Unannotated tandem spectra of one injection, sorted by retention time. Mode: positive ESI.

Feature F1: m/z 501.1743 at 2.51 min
501.174/999
185.087/129
403.103/28
186.090/27
317.096/27
153.060/24
268.078/21
219.024/17
154.067/17
237.038/17
259.076/17
351.117/14
313.072/12
170.063/12

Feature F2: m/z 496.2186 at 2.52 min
185.087/999
153.060/177
186.091/100
209.088/100
197.088/78
227.100/73
170.064/66
154.066/56
133.055/55
194.065/51
251.133/49
281.111/47
167.077/43
259.073/42

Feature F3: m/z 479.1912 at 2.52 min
209.088/999
185.087/861
197.088/780
194.064/705
251.134/638
227.099/632
167.076/513
153.060/302
263.101/300
251.100/267
195.071/263
281.112/258
178.068/247
182.064/203

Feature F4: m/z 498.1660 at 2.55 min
185.087/999
153.060/194
227.098/99
209.087/94
186.091/90
197.088/80
154.066/63
170.062/63
194.065/53
167.075/52
281.112/49
115.043/43
133.054/40
97.032/40

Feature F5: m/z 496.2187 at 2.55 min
185.087/999
153.059/199
209.087/106
227.100/90
186.089/90
197.089/89
170.063/60
194.064/59
133.055/58
154.067/51
281.113/49
167.075/41

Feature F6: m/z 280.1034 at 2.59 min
124.092/999
204.051/616
108.049/526
156.017/473
92.053/357
213.121/191
186.040/112
125.094/85
122.076/71
110.064/56
205.053/54
95.064/43
109.052/42
157.019/42

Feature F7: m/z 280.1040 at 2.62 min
124.092/999
108.049/593
204.051/564
156.017/473
92.053/384
213.121/192
186.040/123
125.095/82
122.076/73
110.064/57
205.053/53
95.064/52
109.052/43
157.020/41

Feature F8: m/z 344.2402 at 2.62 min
89.064/999
163.081/685
105.037/679
133.091/677
177.119/205
328.221/87
327.212/86
164.084/56
87.047/45
185.089/44
106.041/44
134.095/41

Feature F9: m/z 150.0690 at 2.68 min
105.040/999
95.053/338
77.042/256
106.043/83

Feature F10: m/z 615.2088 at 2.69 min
337.117/999
338.119/220
301.084/147

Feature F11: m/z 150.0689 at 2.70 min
105.039/999
95.053/424
77.042/175
106.044/61

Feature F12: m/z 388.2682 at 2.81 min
133.091/999
89.064/649
177.120/422
371.243/147
105.038/136
107.076/99
197.020/76
95.088/68
90.070/66
149.067/66
163.081/63
149.028/51
174.118/48

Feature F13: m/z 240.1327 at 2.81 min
126.060/999
240.133/495
105.038/460
111.037/140
163.081/130
123.088/104
149.100/96
127.069/95
95.052/92
215.032/80
199.073/72
97.071/68
145.109/63
135.086/62

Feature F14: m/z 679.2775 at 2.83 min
365.150/999
337.118/544
366.153/194
338.121/94

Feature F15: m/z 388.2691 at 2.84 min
89.064/999
133.092/852
177.119/210
371.242/99
134.095/58
87.049/52
90.067/50
107.075/42

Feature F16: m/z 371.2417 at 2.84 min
89.064/999
133.091/544
227.068/227
205.046/187
84.963/168
149.066/140
187.037/120
177.119/87
90.068/83
105.040/80
245.078/79
209.058/67
369.201/57
167.075/50

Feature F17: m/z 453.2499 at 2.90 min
453.250/999
435.239/625
451.234/289
436.245/101
149.068/92
251.134/82
181.055/79
267.166/74
225.117/56
334.109/54
251.092/52
105.035/50
277.110/49
285.079/48

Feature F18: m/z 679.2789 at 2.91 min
365.151/999
337.119/518
366.153/294
338.122/124

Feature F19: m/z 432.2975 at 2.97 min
133.091/999
89.064/838
177.120/338
415.271/150
134.095/59
87.047/57
221.147/48
371.240/43

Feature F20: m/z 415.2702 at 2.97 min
202.115/999
89.064/943
133.092/785
216.132/421
145.055/410
123.122/311
177.123/196
159.072/170
203.121/107
102.096/89
249.074/86
81.074/72
115.043/72
228.137/68

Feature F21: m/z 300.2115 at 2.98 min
202.116/999
102.096/853
123.122/550
145.055/457
231.063/317
216.132/282
249.074/215
159.071/186
99.048/178
193.145/156
84.084/140
81.074/138
128.111/113
213.052/107

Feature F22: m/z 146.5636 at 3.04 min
105.039/999
95.053/298
77.041/234

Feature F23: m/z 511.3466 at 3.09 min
267.169/999
265.152/246
268.171/133
235.096/69
217.086/48

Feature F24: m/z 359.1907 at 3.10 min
163.082/999
105.038/694
164.086/140
217.084/111
235.096/97
189.098/90
233.081/85
106.041/73
137.065/55
199.073/52
215.071/47
149.066/45

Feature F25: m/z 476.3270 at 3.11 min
133.092/999
89.064/872
177.120/374
459.299/141
134.095/91
221.149/54
87.047/49
267.168/47
216.132/47
90.068/42

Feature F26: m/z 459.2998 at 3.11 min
89.064/999
133.092/929
177.119/220
134.093/81
149.066/61
251.136/56
90.068/53
253.154/50
175.104/49

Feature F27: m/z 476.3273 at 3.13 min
133.092/999
89.064/844
260.125/549
177.119/477
233.089/392
267.168/366
265.157/237
203.066/173
123.123/139
459.305/138
261.128/137
249.124/132
216.135/113
474.260/104

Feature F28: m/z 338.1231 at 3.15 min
338.122/999
105.040/532
167.079/455
323.213/301
147.090/277
322.179/236
215.071/216
277.207/216
181.062/213
249.117/200
197.024/198
219.111/198

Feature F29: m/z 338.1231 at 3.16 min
338.123/999
105.041/470
215.033/340
323.199/294
232.078/281
181.060/248
233.076/213
109.070/208

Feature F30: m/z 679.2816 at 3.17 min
365.152/999
337.119/536
366.157/190
338.123/79
151.046/54
367.158/45

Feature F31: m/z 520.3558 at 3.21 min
133.092/999
89.064/685
177.121/385
503.329/143
134.096/89
221.147/52
337.122/50
178.124/47
87.048/47

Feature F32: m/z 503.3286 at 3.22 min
89.064/999
133.093/965
177.121/304
267.168/162
261.120/127
265.153/111
87.049/89
263.135/73
181.059/66
247.103/66
134.097/66
205.095/56
215.034/49
221.146/42

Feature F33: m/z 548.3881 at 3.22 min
337.120/999
338.124/173
233.089/108
133.093/106
89.064/66
177.120/59
503.331/57
548.389/53
365.153/40

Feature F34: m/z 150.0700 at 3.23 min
105.040/999
95.054/305
77.043/214
106.042/56
96.049/55

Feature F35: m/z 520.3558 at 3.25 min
133.092/999
89.065/518
337.120/514
177.118/399
293.147/201
103.045/187
149.067/171
307.171/164
265.156/163
503.327/146
267.165/137
123.049/134
283.161/133
151.046/126

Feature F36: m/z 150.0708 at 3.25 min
105.040/999
95.055/338
77.044/200
106.042/77

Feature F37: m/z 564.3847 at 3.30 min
133.092/999
89.065/606
177.121/440
547.357/214
221.149/108
337.120/104
134.097/71
564.389/56
548.359/51
178.124/45
87.048/45
265.176/43
131.076/40

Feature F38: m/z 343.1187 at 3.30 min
181.058/999
105.038/559
163.083/517
140.054/120
182.062/64
155.078/54
153.063/52
164.086/46
171.073/45
341.212/40

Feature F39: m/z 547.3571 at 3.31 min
337.121/999
133.092/982
89.065/705
338.124/280
177.121/242
233.090/178
181.059/94
307.166/93
87.049/87
249.124/71
134.094/57
131.077/53
151.047/51
175.106/47

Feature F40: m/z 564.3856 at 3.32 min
133.092/999
89.065/779
249.123/448
177.121/437
337.120/285
547.355/211
267.172/93
134.096/91
221.151/90
87.048/85
307.166/82
338.123/76
365.153/74
250.127/74

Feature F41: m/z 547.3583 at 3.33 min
337.121/999
267.169/322
319.120/247
338.124/240
307.166/224
89.064/197
233.089/196
133.092/147
181.060/90
301.112/68
249.125/61
177.121/57
263.097/55
301.147/54

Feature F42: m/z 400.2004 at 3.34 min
400.200/999
214.157/397
336.235/265
171.100/198
246.148/82
158.093/76
215.161/71
337.236/51
301.146/29
157.084/29
149.066/28
185.119/27
172.103/25
239.141/23

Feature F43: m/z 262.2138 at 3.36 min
151.120/999
123.087/903
109.107/702
260.164/695
209.164/670
160.070/503
172.070/296
149.140/261
133.108/260
127.118/242
107.091/205
191.153/194
215.032/175
95.090/170

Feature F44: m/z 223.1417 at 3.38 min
223.141/999
105.040/397
162.040/303
203.070/221
215.031/214
123.087/204
190.036/198
91.059/140
185.059/140
197.024/136
108.086/127
109.072/118
107.091/111
81.075/108

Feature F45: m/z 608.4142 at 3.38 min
133.093/999
267.170/610
89.065/468
177.121/456
591.386/242
365.155/132
268.174/92
608.413/91
221.150/81
134.096/77
592.392/74
175.105/46
87.048/45
131.077/45

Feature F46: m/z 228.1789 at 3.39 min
109.107/999
123.087/699
151.119/534
133.108/332
107.091/329
149.140/305
105.075/232
95.091/231
97.069/211
119.092/191
121.107/186
93.075/172
91.060/155
81.074/153

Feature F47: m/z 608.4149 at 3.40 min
267.170/999
133.093/351
89.064/227
177.122/146
365.154/138
268.173/100
591.388/71

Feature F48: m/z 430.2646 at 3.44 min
216.134/999
159.073/300
123.122/200
301.146/196
115.044/184
149.067/118
217.137/114
242.152/102
283.135/98
99.050/87
102.097/70
430.270/70
229.087/65
105.039/64

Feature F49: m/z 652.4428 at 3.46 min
337.121/999
133.093/513
89.064/301
177.121/246
338.125/186
635.416/139
652.442/79
221.149/47
134.096/41

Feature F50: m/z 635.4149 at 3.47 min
133.093/999
89.064/495
337.122/328
177.121/275
321.145/261
323.160/140
291.132/120
365.150/86
322.151/85
295.162/73
221.129/65
351.197/64
175.103/59
292.139/57

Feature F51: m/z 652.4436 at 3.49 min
337.121/999
338.125/192
133.093/117
89.065/74

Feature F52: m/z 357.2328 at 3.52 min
163.084/999
105.039/703
216.134/291
202.118/227
143.102/217
245.081/211
159.075/210
263.094/208
251.092/156
196.096/143
355.297/129
123.124/127
337.187/120
277.109/113

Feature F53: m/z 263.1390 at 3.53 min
145.073/999
173.068/688
190.071/619
208.154/520
115.060/481
155.067/299
217.096/286
117.076/282
207.150/257
245.082/221
156.063/191
205.095/156
202.073/150
209.162/150

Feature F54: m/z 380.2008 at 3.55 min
248.152/999
249.155/154
150.074/118

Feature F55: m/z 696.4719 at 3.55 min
133.093/999
89.065/529
177.122/514
696.476/206
679.443/198
221.148/136
509.229/135
511.246/115
248.152/103
175.106/86
549.185/82
134.097/78
680.450/75
415.187/75

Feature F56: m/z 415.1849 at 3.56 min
245.083/999
263.093/982
163.048/390
227.071/304
264.098/122
281.105/78
209.059/78
246.083/67
261.057/59
123.051/46
228.074/46
173.067/45
211.103/45
149.065/44

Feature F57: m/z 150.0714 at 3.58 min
105.041/999
95.055/336
77.044/218
106.045/78

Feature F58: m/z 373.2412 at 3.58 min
109.107/999
135.124/911
193.169/767
211.181/692
175.157/538
151.157/437
149.068/340
151.047/297
89.065/247
137.104/231
133.094/214
119.092/157
221.129/156
107.090/141

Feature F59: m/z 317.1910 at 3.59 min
107.055/999
149.068/661
133.072/283
105.039/278
147.089/96
187.122/90
150.072/78
108.058/73
145.073/72
161.106/42

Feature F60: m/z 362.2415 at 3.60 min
163.084/999
105.039/933
107.055/371
133.093/273
102.074/232
89.065/193
177.016/138
106.043/108
195.027/88
73.033/79
268.112/79
164.088/75
58.047/66
177.120/66

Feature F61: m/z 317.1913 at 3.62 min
107.055/999
149.068/873
105.039/324
133.072/244
147.088/105
150.071/72
187.121/71
108.058/65
145.072/60

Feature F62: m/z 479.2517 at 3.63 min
107.055/999
133.072/294
187.122/292
147.088/187
281.168/148
108.057/88
161.105/71
188.125/63
173.069/62
149.069/53
145.071/50
121.072/47

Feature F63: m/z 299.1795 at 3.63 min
107.055/999
237.103/417
211.085/320
133.072/169
261.142/156
219.092/151
233.106/146
149.068/136
238.111/113
279.153/112
131.056/100
199.085/92
223.086/92
105.039/88

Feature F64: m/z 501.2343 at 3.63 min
501.234/999
107.055/158
268.111/89
181.060/70
259.096/63
291.128/57
261.127/50
267.167/49
177.019/44
221.128/42
303.101/37
159.004/37
273.116/36
185.054/36

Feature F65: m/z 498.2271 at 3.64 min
107.055/999
187.124/445
133.072/294
281.168/240
147.091/236
268.108/210
283.165/114
151.047/90
267.166/87
291.131/86
181.060/85
161.103/84
299.177/68
261.119/66

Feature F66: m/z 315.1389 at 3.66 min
149.068/999
105.039/387
107.055/299
133.072/225
150.071/86

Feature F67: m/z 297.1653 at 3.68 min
133.073/999
107.055/543
105.075/199
134.077/80
215.037/65
135.085/60

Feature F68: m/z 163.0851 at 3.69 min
105.040/999
95.055/276
77.045/178
100.997/159
119.008/117
106.047/78
145.027/65
137.022/57

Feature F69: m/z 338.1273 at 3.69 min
105.040/999
215.035/795
230.083/583
285.080/444
197.024/376
267.069/333
149.068/248
163.037/247
106.043/212
179.012/211
181.048/199
286.084/196
231.087/188
207.066/181

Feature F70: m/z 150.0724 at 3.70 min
105.041/999
95.055/307
77.044/219
106.045/76

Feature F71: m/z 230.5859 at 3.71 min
105.041/999
215.036/617
149.069/533
197.024/383
179.013/217
161.001/100
95.056/100
106.044/97
150.072/77
77.044/61
216.039/52
163.038/41

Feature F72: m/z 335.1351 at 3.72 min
230.085/999
105.040/892
215.036/614
285.082/534
197.024/381
267.071/325
179.013/214
163.038/207
149.069/204
181.050/160
207.067/144
225.078/115
161.002/87
145.026/80

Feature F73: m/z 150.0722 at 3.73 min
105.041/999
95.055/308
77.044/231
106.045/81

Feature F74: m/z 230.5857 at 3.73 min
105.041/999
215.036/699
149.069/542
197.024/459
179.013/247
106.044/122
95.055/110
161.001/108
150.072/80
77.044/65
216.040/63
163.038/47
181.049/41
198.027/41

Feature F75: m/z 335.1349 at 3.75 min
105.040/999
230.084/816
215.036/660
285.082/533
197.024/387
267.070/319
149.069/289
163.038/202
179.013/201
207.066/155
181.049/139
161.001/89
225.078/89
145.026/89

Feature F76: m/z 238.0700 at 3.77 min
105.040/999
150.993/360
215.033/183
169.004/151
95.053/131
197.022/130
212.997/109
149.066/102
106.046/92
77.044/78
154.987/71
195.024/70
99.048/61
133.104/55

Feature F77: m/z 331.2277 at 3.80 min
149.068/999
331.227/364
105.039/316
150.072/114

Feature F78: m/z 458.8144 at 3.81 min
251.175/999
233.091/347
133.094/272
89.065/189
252.180/103
249.160/89
177.122/85
234.096/50
80.059/46
102.073/45

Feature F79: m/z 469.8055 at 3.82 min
133.094/999
89.066/656
261.124/380
177.122/372
467.288/265
233.090/185
144.086/148
149.067/124
262.131/107
155.110/107
468.288/101
221.151/97
251.096/94
447.264/93

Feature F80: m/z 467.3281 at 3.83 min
133.093/999
89.065/844
177.123/710
465.272/525
261.122/504
105.039/376
233.088/350
285.079/224
102.075/218
144.085/204
124.089/193
251.095/180
277.105/180
262.135/159

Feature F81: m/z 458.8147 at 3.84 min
251.176/999
233.092/941
249.160/310
89.065/184
133.092/133
149.069/127
215.037/112
247.144/98
251.144/90
197.024/89
102.075/81
283.043/80
263.093/78
177.122/78

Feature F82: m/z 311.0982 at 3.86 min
156.086/999
156.020/413
108.051/361
92.055/208
311.098/176
245.117/116
154.070/109
155.078/83
218.035/81
173.068/76
157.088/68
230.093/47

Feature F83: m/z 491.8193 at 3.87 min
133.093/999
89.064/806
177.123/595
285.081/338
215.035/311
102.073/287
144.086/278
233.090/204
105.041/179
283.043/176
267.174/153
267.070/148
221.149/145
251.097/144

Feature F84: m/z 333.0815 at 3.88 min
149.068/999
105.039/287
150.073/135
215.036/73
197.022/44

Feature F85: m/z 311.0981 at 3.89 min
156.086/999
108.051/401
156.020/383
92.055/242
311.099/137
154.070/113
245.117/98
173.068/76
155.078/68
157.088/65
218.035/65
230.093/48
141.062/42
127.057/42

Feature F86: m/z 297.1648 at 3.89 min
215.035/999
211.087/838
197.022/559
179.012/376
105.040/289
225.105/185
161.001/172
199.086/170
212.090/113
131.057/107
241.099/104
198.028/104
267.069/83
285.082/81

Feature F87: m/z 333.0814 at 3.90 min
149.068/999
105.040/274
150.071/88
215.035/54

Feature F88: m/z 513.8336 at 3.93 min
133.094/999
89.066/784
177.124/541
233.093/468
135.125/381
305.154/364
211.185/341
303.136/283
193.169/227
124.088/207
87.049/190
151.158/177
107.055/176
149.069/172

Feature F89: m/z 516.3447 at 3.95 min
89.066/999
133.093/968
305.153/637
102.073/370
124.089/345
80.061/333
177.123/253
73.034/243
233.089/180
513.303/172
307.167/164
306.155/142
146.104/138
87.050/128

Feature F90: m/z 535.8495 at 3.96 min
133.095/999
89.065/552
177.122/470
144.086/305
166.101/156
102.074/139
124.088/120
221.152/119
233.093/119
337.124/94
277.117/88
178.124/75
134.099/72
283.192/69

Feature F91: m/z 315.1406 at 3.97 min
149.069/999
105.040/419
107.056/127
150.072/102

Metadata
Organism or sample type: Homo sapiens
Acquired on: maXis
Study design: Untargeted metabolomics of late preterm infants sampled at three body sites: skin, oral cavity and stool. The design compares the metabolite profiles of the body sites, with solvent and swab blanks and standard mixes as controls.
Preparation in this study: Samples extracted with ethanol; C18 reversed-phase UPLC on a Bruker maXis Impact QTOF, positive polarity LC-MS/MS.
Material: oral cavity swab
Clinical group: healthy late preterm infant
Method: C18 RP-UPLC maXis Impact positive mode
Accession: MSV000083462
